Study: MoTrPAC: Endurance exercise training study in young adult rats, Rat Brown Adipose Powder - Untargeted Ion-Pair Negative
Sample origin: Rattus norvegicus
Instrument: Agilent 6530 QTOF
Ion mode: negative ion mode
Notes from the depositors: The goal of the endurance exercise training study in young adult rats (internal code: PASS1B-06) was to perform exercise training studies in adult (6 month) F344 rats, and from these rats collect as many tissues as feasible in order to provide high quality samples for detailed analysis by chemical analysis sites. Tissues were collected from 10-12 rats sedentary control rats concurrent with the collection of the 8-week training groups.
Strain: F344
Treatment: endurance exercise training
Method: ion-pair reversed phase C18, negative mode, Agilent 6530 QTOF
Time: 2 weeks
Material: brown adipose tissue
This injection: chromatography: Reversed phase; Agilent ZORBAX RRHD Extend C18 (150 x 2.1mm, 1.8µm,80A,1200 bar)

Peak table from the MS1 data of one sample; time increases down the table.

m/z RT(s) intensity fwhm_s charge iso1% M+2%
1151.968 637 6.1e3 5 1 29 -
1173.949 637 4.5e3 5 - - -
877.923 637 4.4e3 6 - - -
720.965 637 2.5e3 5 - - -
786.927 637 2.3e3 6 - - -
1129.986 638 9.0e3 6 1 37 12
782.133 638 6.7e3 6 1 32 -
679.968 638 5.3e3 6 1 22 -
701.950 638 4.1e3 6 - - -
913.009 638 3.5e3 4 2 72 -
698.984 638 3.0e3 5 - - -
1123.994 638 3.0e3 5 1 40 -
1192.036 638 2.7e3 4 - - -
616.976 638 2.3e3 6 - - -
1197.007 638 2.2e3 5 1 52 -
1086.021 639 1.1e4 5 1 39 -
771.118 639 4.4e3 5 - - -
678.952 639 2.9e3 5 - - -
1145.974 639 2.9e3 6 - - -
1062.992 639 2.5e3 5 - - -
708.122 640 5.4e3 5 1 32 -
793.100 640 3.6e3 5 - - -
832.100 641 3.0e3 7 1 37 -
593.021 643 1.0e4 6 1 14 -
497.066 643 4.4e3 6 1 36 -
885.091 643 3.4e3 7 - - -
828.113 643 3.3e3 7 1 35 -
882.116 643 2.2e3 7 - - -
909.662 644 2.7e3 6 2 90 -
904.105 644 2.6e3 9 1 46 -
884.076 644 2.1e3 7 - - -
1035.173 645 8.1e3 9 1 42 -
621.038 646 9.8e3 7 1 18 8
976.086 646 4.7e3 11 1 40 13
1057.154 646 2.7e3 11 1 53 -
1061.063 646 2.6e3 8 1 37 -
638.031 647 6.8e3 8 1 24 -
934.187 647 4.1e3 6 1 59 26
312.999 647 2.3e3 5 - - -
782.134 649 6.2e3 8 1 38 -
504.944 649 3.0e3 10 - - -
660.011 649 2.5e3 6 - - -
146.966 651 8.3e3 8 - - -
719.908 651 3.2e3 9 1 15 -
776.110 652 7.5e3 7 1 34 -
755.074 652 4.8e3 6 1 31 -
798.093 652 2.4e3 6 - - -
851.043 653 4.2e3 4 - - -
788.047 653 2.9e3 6 - - -
587.978 654 2.3e3 12 - - -
1023.183 654 2.2e3 6 - - -
713.169 655 8.5e3 6 1 33 16
549.952 655 4.7e3 13 1 15 -
628.914 655 4.2e3 12 - - -
624.904 655 3.9e3 15 - - -
606.930 656 1.1e4 8 1 15 -
521.007 656 6.8e3 8 - - -
1057.950 656 5.3e3 11 1 39 11
621.919 656 5.3e3 6 1 25 34
561.909 656 4.3e3 11 1 22 46
938.023 656 3.3e3 10 1 44 29
1042.951 656 2.5e3 6 - - -
1090.887 656 2.4e3 12 1 42 40
1094.897 656 2.3e3 12 - - -
558.900 657 7.1e3 12 1 26 -
1072.913 657 6.4e3 8 1 36 14
1068.903 657 6.3e3 8 1 38 43
907.094 657 4.8e3 9 1 57 29
590.951 657 3.3e3 10 - - -
1028.002 657 3.1e3 6 - - -
442.054 657 2.1e3 7 - - -
835.041 658 4.8e3 6 1 25 -
771.948 658 4.5e3 6 1 24 -
1159.042 658 3.2e3 6 1 47 27
590.944 658 3.0e3 12 - - -
625.940 658 2.5e3 13 - - -
793.929 658 2.3e3 6 - - -
1087.878 659 3.1e3 11 1 51 -
264.953 659 2.3e3 5 - - -
1078.929 660 6.5e3 12 1 29 14
739.202 660 3.9e3 13 1 39 -
674.027 660 2.0e3 6 - - -
1100.912 661 4.1e3 6 1 24 -
643.880 662 2.6e3 12 - - -
697.924 662 2.5e3 12 1 23 -
824.180 662 2.2e3 8 1 41 -
1122.895 662 2.1e3 8 1 48 -
634.930 663 5.9e3 9 1 13 -
804.885 663 3.9e3 10 - - -
719.907 663 3.8e3 14 1 29 -
770.097 663 2.4e3 6 - - -
802.126 663 2.1e3 6 1 38 -
462.192 664 7.8e3 12 1 31 13
889.862 664 2.3e3 13 - - -
316.921 666 2.3e3 11 - - -
974.839 666 2.2e3 11 1 22 -
772.178 667 3.3e3 5 - - -
547.170 668 2.5e3 8 - - -
749.925 669 2.8e3 11 1 51 17
486.876 670 2.5e3 12 - - -
187.007 671 5.2e3 4 - - -
571.854 671 3.0e3 12 - - -
194.988 672 5.0e3 9 - - -
401.899 672 2.9e3 12 - - -
459.193 672 2.8e3 6 1 26 -
379.296 672 2.2e3 6 - - -
115.921 673 7.1e3 7 - - -
100.934 673 6.8e3 9 - - -
161.914 673 3.9e3 9 - - -
822.126 673 3.7e3 5 - - -
241.011 673 2.8e3 7 - - -
656.831 673 2.4e3 11 - - -
590.964 673 2.1e3 9 - - -
741.809 673 2.1e3 10 - - -
1146.067 674 6.5e3 8 1 67 30
945.132 674 4.7e3 5 1 39 21
1064.201 674 4.7e3 4 1 38 23
395.149 674 4.4e3 9 1 35 -
823.126 674 4.0e3 6 1 53 -
116.928 674 2.9e3 11 - - -
951.135 674 2.8e3 6 1 68 -
126.989 674 2.7e3 10 - - -
99.926 674 2.2e3 9 - - -
112.986 674 2.1e3 7 - - -
1086.186 674 2.1e3 6 1 45 -
62.987 675 3.2e3 10 - - -
1159.103 676 6.5e3 7 1 37 22
63.993 676 5.5e3 9 - - -
1108.622 676 3.1e3 7 1 65 -
1137.120 677 1.1e4 13 1 44 22
1097.632 677 9.4e3 6 2 89 -
561.540 677 4.2e3 11 2 50 -
226.995 677 3.2e3 9 - - -
1121.154 677 2.9e3 7 - - -
259.002 677 2.1e3 5 - - -
1127.096 678 6.1e3 10 1 44 45
1131.101 678 3.3e3 10 1 56 -
1171.780 678 3.1e3 6 1 78 -
1090.149 678 2.4e3 5 2 69 -
563.043 678 2.2e3 6 2 61 -
1115.639 678 2.1e3 9 - - -
1172.280 678 2.0e3 5 2 116 -
546.076 679 9.6e3 7 2 46 -
1109.124 679 6.7e3 9 1 59 34
1104.651 680 4.2e3 7 1 53 -
506.574 681 2.8e3 4 - - -
940.622 682 8.5e3 5 2 64 -
951.612 682 3.8e3 4 2 74 -
382.549 682 2.9e3 6 2 32 -
814.089 682 2.5e3 7 - - -
852.141 683 7.3e3 6 1 33 19
1036.134 683 4.4e3 6 1 37 22
798.094 683 3.6e3 6 1 43 25
867.046 683 2.1e3 6 - - -
962.601 684 2.6e3 5 - - -
1182.633 684 2.5e3 4 2 104 -
1065.000 685 5.2e3 6 1 25 15
981.022 685 4.1e3 12 1 32 -
1126.120 685 3.4e3 6 - - -
999.319 685 3.0e3 7 1 59 27
1147.102 686 2.9e3 5 1 47 -
1149.978 686 2.6e3 6 1 42 -
551.069 686 2.6e3 7 - - -
1156.055 686 2.5e3 7 1 55 33
612.947 686 2.3e3 34 - - -
415.211 687 2.5e3 4 - - -
402.296 688 5.1e3 7 1 25 -
399.322 688 5.1e3 9 1 34 -
685.133 688 4.1e3 5 1 27 -
846.065 688 3.2e3 5 1 25 -
560.275 688 2.8e3 6 1 32 -
915.077 689 8.4e3 6 1 33 16
1107.013 689 3.9e3 6 1 42 19
339.301 689 2.9e3 8 1 24 -
549.168 689 2.9e3 6 - - -
1191.990 689 2.8e3 6 - - -
1042.221 689 2.3e3 6 - - -
852.091 690 9.5e3 6 1 31 13
937.059 690 8.4e3 6 1 35 18
1022.036 690 5.6e3 6 1 29 19
432.181 690 4.9e3 7 1 24 -
814.075 690 3.1e3 5 1 31 -
1055.346 691 4.2e3 5 1 56 -
780.123 691 2.9e3 5 - - -
372.214 692 1.1e4 6 1 25 -
366.265 692 8.3e3 6 1 31 -
818.012 694 7.9e3 8 2 60 -
637.287 694 4.2e3 6 1 31 -
927.124 694 2.3e3 5 1 60 -
866.158 695 4.4e3 8 1 40 18
785.153 697 2.5e3 5 1 25 -
560.591 699 8.2e3 7 2 41 -
1166.151 699 8.0e3 7 1 39 25
1188.134 699 4.5e3 7 1 45 21
477.184 700 7.0e3 5 - - -
168.990 701 5.8e3 6 - - -
784.150 704 8.0e3 6 1 42 -
357.313 704 2.8e3 9 - - -
1104.178 704 2.5e3 6 1 44 24
953.137 705 2.6e3 7 1 44 -
756.183 706 5.3e3 5 1 29 16
201.023 707 6.9e3 5 - - -
485.335 708 2.7e3 8 1 35 -
736.107 709 3.0e3 8 2 59 -
259.001 709 2.5e3 14 - - -
822.133 710 6.0e3 6 1 24 -
339.302 711 8.2e3 8 1 28 -
401.899 713 6.1e3 37 - - -
180.990 713 2.3e3 10 - - -
244.986 715 5.0e3 10 - - -
231.943 715 4.0e3 41 - - -
316.921 717 6.3e3 41 - - -
343.260 718 3.9e3 9 1 30 -
741.809 719 6.0e3 29 - - -
911.765 719 4.3e3 24 - - -
509.189 719 2.1e3 6 - - -
1081.720 720 4.0e3 19 - - -
571.854 721 7.1e3 34 - - -
656.832 721 6.0e3 34 - - -
826.787 721 5.4e3 21 - - -
996.742 721 4.1e3 17 - - -
357.312 721 2.8e3 7 1 33 -
1166.698 722 2.7e3 20 - - -
880.175 722 2.6e3 6 1 31 -
486.876 724 6.7e3 36 - - -
432.272 726 6.1e3 8 1 26 -
1075.705 726 2.4e3 6 - - -
990.723 727 2.9e3 6 - - -
387.026 727 2.7e3 6 - - -
143.992 727 2.4e3 15 - - -
381.011 728 5.0e3 18 - - -
463.016 728 3.9e3 11 - - -
465.989 728 3.4e3 9 - - -
770.199 728 2.3e3 6 1 67 -
858.131 729 8.9e3 6 1 28 11
299.007 729 6.7e3 10 - - -
383.985 729 4.2e3 14 - - -
301.982 729 3.9e3 11 - - -
889.061 729 2.9e3 7 1 37 -
984.709 729 2.3e3 19 - - -
217.004 730 1.1e4 13 1 13 -
219.978 730 9.0e3 8 - - -
374.993 730 5.4e3 7 - - -
937.092 730 3.1e3 6 - - -
729.774 730 2.8e3 14 - - -
430.330 730 2.8e3 5 - - -
644.798 730 2.7e3 17 - - -
545.019 730 2.4e3 11 - - -
959.075 730 2.4e3 7 - - -
222.953 731 4.7e3 11 - - -
377.968 731 2.9e3 10 - - -
559.821 731 2.5e3 12 - - -
474.843 731 2.5e3 10 - - -
814.752 731 2.5e3 19 - - -
899.729 731 2.4e3 18 - - -
219.979 733 6.3e3 8 - - -
395.882 733 6.1e3 19 - - -
310.905 733 5.2e3 18 - - -
565.837 735 5.2e3 22 - - -
389.241 735 3.6e3 9 1 39 -
480.860 735 3.6e3 33 - - -
119.036 736 2.1e3 12 - - -
848.149 737 3.3e3 7 1 28 -
430.329 737 3.1e3 6 - - -
427.355 738 2.5e3 7 - - -
820.770 739 3.3e3 60 - - -
386.230 739 2.9e3 5 - - -
210.150 741 5.6e3 5 - - -
650.815 741 3.9e3 51 - - -
408.055 742 4.6e3 5 - - -
343.259 742 2.4e3 7 - - -
735.792 743 4.7e3 39 - - -
905.746 745 4.0e3 11 - - -
872.148 747 6.2e3 7 1 44 20
414.261 748 8.8e3 6 1 24 -
1009.102 748 2.5e3 7 1 24 -
748.154 748 2.1e3 6 - - -
924.126 749 3.0e3 7 1 31 -
405.229 749 2.9e3 5 - - -
431.024 749 2.1e3 16 - - -
423.009 750 2.1e3 26 - - -
922.222 752 2.5e3 8 1 36 -
469.024 752 2.2e3 8 - - -
451.030 752 2.2e3 10 - - -
391.007 753 2.1e3 8 - - -
495.029 754 2.6e3 21 - - -
477.029 754 2.2e3 36 - - -
405.017 755 2.7e3 37 - - -
294.985 755 2.5e3 5 - - -
395.150 757 2.4e3 41 - - -
505.034 758 2.1e3 4 - - -
514.284 759 2.3e3 8 - - -
274.111 760 3.2e3 5 - - -
469.030 760 2.7e3 10 - - -
484.376 760 2.5e3 5 1 35 -
341.005 760 2.1e3 40 - - -
491.030 761 2.1e3 20 - - -
465.017 762 3.3e3 19 - - -
455.025 762 2.2e3 6 - - -
623.046 762 2.1e3 8 - - -
537.024 764 2.3e3 5 - - -
573.037 764 2.2e3 8 1 50 -
990.725 765 2.9e3 37 - - -
423.011 766 3.1e3 57 - - -
503.027 766 2.6e3 8 - - -
1075.702 766 2.6e3 42 - - -
463.020 766 2.5e3 22 - - -
461.013 766 2.4e3 9 - - -
495.019 766 2.3e3 7 - - -
447.018 766 2.2e3 12 - - -
481.020 767 3.1e3 74 - - -
569.034 767 2.6e3 14 - - -
541.032 767 2.6e3 21 - - -
387.022 767 2.3e3 36 - - -
437.022 768 2.9e3 32 - - -
555.033 768 2.6e3 21 1 51 -
419.018 768 2.1e3 29 - - -
471.014 768 2.1e3 7 - - -
485.022 769 2.1e3 18 - - -
886.162 770 5.6e3 6 1 29 -
527.027 770 2.7e3 8 - - -
449.026 770 2.1e3 7 - - -
917.087 770 2.0e3 7 - - -
563.026 771 3.1e3 29 - - -
559.036 771 2.9e3 28 - - -
425.339 772 2.4e3 8 - - -
431.288 772 2.3e3 7 - - -
607.030 772 2.3e3 12 - - -
667.034 772 2.1e3 13 - - -
583.041 773 2.6e3 7 - - -
461.022 773 2.2e3 20 - - -
633.036 773 2.1e3 19 - - -
493.022 774 2.9e3 50 - - -
447.019 774 2.5e3 28 - - -
539.029 774 2.1e3 33 - - -
531.031 775 2.6e3 7 - - -
455.017 776 3.8e3 25 - - -
565.027 776 2.9e3 21 - - -
535.028 776 2.7e3 27 - - -
507.030 776 2.7e3 36 - - -
567.030 776 2.7e3 14 - - -
870.258 776 2.5e3 6 - - -
463.024 776 2.2e3 5 - - -
501.030 777 3.8e3 21 - - -
483.025 777 3.3e3 15 - - -
485.021 777 2.8e3 12 - - -
421.010 777 2.8e3 21 - - -
451.022 777 2.5e3 10 - - -
687.034 777 2.3e3 12 - - -
469.026 778 3.7e3 24 - - -
529.030 778 3.2e3 34 - - -
691.034 778 2.7e3 16 1 43 -
391.005 778 2.5e3 23 - - -
435.014 778 2.4e3 35 - - -
467.019 778 2.2e3 24 - - -
349.238 779 3.8e3 5 - - -
515.027 779 3.4e3 33 - - -
453.018 779 2.9e3 15 - - -
689.033 779 2.6e3 16 - - -
783.041 779 2.3e3 8 - - -
552.027 779 2.2e3 8 - - -
558.328 780 5.9e3 5 - - -
497.020 780 3.2e3 40 - - -
543.030 780 2.9e3 45 - - -
463.010 780 2.8e3 49 - - -
555.354 780 2.6e3 5 - - -
389.007 780 2.3e3 12 - - -
395.010 780 2.1e3 33 - - -
428.277 781 3.9e3 5 - - -
527.031 781 3.1e3 41 1 42 -
433.011 781 2.7e3 44 - - -
477.024 781 2.5e3 13 - - -
403.011 781 2.1e3 16 - - -
356.998 781 2.1e3 26 - - -
587.036 782 2.8e3 16 - - -
797.047 782 2.1e3 12 - - -
501.026 783 4.1e3 14 - - -
441.009 783 3.3e3 31 - - -
571.039 783 2.7e3 18 - - -
503.024 783 2.1e3 6 - - -
455.014 784 3.3e3 20 - - -
523.019 784 3.1e3 11 - - -
605.039 784 2.8e3 27 - - -
449.020 784 2.7e3 26 - - -
525.026 784 2.5e3 10 1 53 -
499.019 785 3.1e3 62 - - -
437.013 785 2.7e3 34 - - -
143.108 786 5.1e3 4 - - -
401.338 786 4.0e3 6 - - -
465.018 786 3.4e3 15 - - -
542.333 786 2.6e3 4 - - -
673.042 786 2.6e3 10 - - -
445.016 786 2.5e3 15 - - -
343.260 786 2.4e3 7 - - -
385.271 787 4.2e3 6 - - -
473.010 787 3.8e3 63 - - -
467.014 787 3.2e3 33 - - -
491.013 787 2.4e3 10 - - -
471.010 787 2.3e3 9 - - -
640.042 787 2.3e3 15 - - -
